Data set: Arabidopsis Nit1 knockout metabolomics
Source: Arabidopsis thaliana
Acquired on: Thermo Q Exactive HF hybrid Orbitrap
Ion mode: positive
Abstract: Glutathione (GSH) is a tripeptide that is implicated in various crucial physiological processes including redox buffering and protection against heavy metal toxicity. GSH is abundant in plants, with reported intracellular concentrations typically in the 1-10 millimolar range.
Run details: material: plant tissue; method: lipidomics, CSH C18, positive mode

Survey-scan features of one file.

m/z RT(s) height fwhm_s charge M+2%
269.209 74 1.7e6 3 1 -
308.280 74 2.7e6 3 1 -
291.253 74 1.5e6 3 1 -
141.001 75 2.9e6 41 - -
488.275 75 3.2e6 3 1 -
510.257 75 1.4e6 3 1 -
395.277 75 5.5e6 3 1 3
418.353 75 3.1e6 3 1 -
390.322 75 1.8e6 4 1 -
355.285 75 1.7e6 4 1 -
373.295 75 1.3e6 4 1 -
528.178 76 1.9e6 3 1 6
372.348 78 7.5e5 4 1 -
1045.328 79 4.3e6 4 2 -
1045.077 79 3.4e6 4 2 -
502.317 79 2.1e6 3 1 6
1044.827 79 1.3e6 4 - -
485.290 79 1.1e6 3 1 6
530.348 79 1.8e6 3 1 8
333.167 79 7.3e5 2 1 -
690.435 80 7.9e5 3 1 -
496.340 83 2.8e6 3 1 5
163.133 83 1.4e6 25 - -
302.306 84 6.1e5 3 1 -
672.424 84 5.9e5 5 1 -
149.024 84 4.1e6 10 - -
409.274 84 1.9e6 3 1 5
395.277 84 2.8e6 3 1 3
418.353 84 1.3e6 3 1 -
390.322 84 1.1e6 3 1 -
454.294 84 5.9e5 3 1 -
291.232 86 1.4e6 3 1 -
332.332 87 3.3e6 3 1 4
367.264 89 1.9e6 3 1 -
300.290 90 8.4e5 3 1 -
375.322 91 1.6e6 3 1 -
170.118 91 6.2e5 3 - -
352.246 91 6.2e5 3 1 -
228.233 91 2.5e6 3 1 -
403.233 91 9.1e5 3 1 -
278.270 91 9.1e5 2 1 -
448.291 91 7.6e5 2 1 -
425.215 91 5.9e5 3 1 -
261.243 92 1.3e6 3 1 -
305.248 92 7.0e5 7 1 -
149.024 92 3.7e6 5 - -
722.506 92 5.8e5 3 1 12
678.481 93 8.8e5 3 1 -
293.248 93 8.2e5 3 1 -
634.453 93 1.0e6 3 1 8
510.356 94 4.1e6 3 1 5
676.456 94 2.7e6 3 1 -
583.416 94 2.2e6 5 1 9
590.427 94 1.0e6 3 1 9
546.401 94 1.1e6 3 1 6
370.296 95 1.2e6 3 1 -
502.374 95 1.0e6 3 1 -
149.024 95 4.2e6 5 - -
375.251 95 1.7e6 3 1 -
458.348 95 9.9e5 3 1 3
414.322 95 8.6e5 4 1 -
141.001 96 3.0e6 17 - -
163.133 96 1.5e6 13 - -
344.316 97 6.0e5 5 1 -
375.322 98 4.2e6 3 1 3
702.472 98 2.7e6 4 1 13
172.133 98 1.6e6 3 1 -
352.246 98 1.1e6 3 1 -
299.258 98 1.0e6 6 - -
188.128 98 7.7e5 3 - -
314.269 100 6.0e5 3 1 -
393.279 100 4.8e6 3 1 4
375.268 100 2.4e6 3 1 5
427.267 100 1.2e6 6 1 -
391.225 101 9.9e5 2 1 5
398.327 101 8.5e5 3 1 -
422.312 101 7.4e5 7 - -
341.284 101 6.1e5 2 1 -
149.024 101 4.1e6 4 - -
370.296 101 3.3e6 3 1 3
353.269 101 1.6e6 3 1 -
692.451 102 1.3e6 3 1 9
682.407 102 6.3e5 3 1 -
660.425 102 2.4e6 3 1 10
127.586 103 8.0e5 3 - -
590.297 103 7.0e5 3 1 37
548.312 103 6.2e5 2 1 -
600.326 103 5.6e5 3 1 -
530.349 104 8.4e5 3 1 -
174.128 105 4.9e6 2 1 -
141.001 106 2.8e6 10 - -
718.467 106 1.1e6 4 1 11
427.267 108 8.0e5 3 - -
422.312 108 5.8e5 3 1 -
676.420 110 8.7e5 3 1 -
401.284 110 8.2e5 3 1 -
149.024 111 4.5e6 11 - -
375.269 111 5.8e5 3 1 -
812.508 112 8.5e5 3 1 12
355.097 112 6.6e5 2 - -
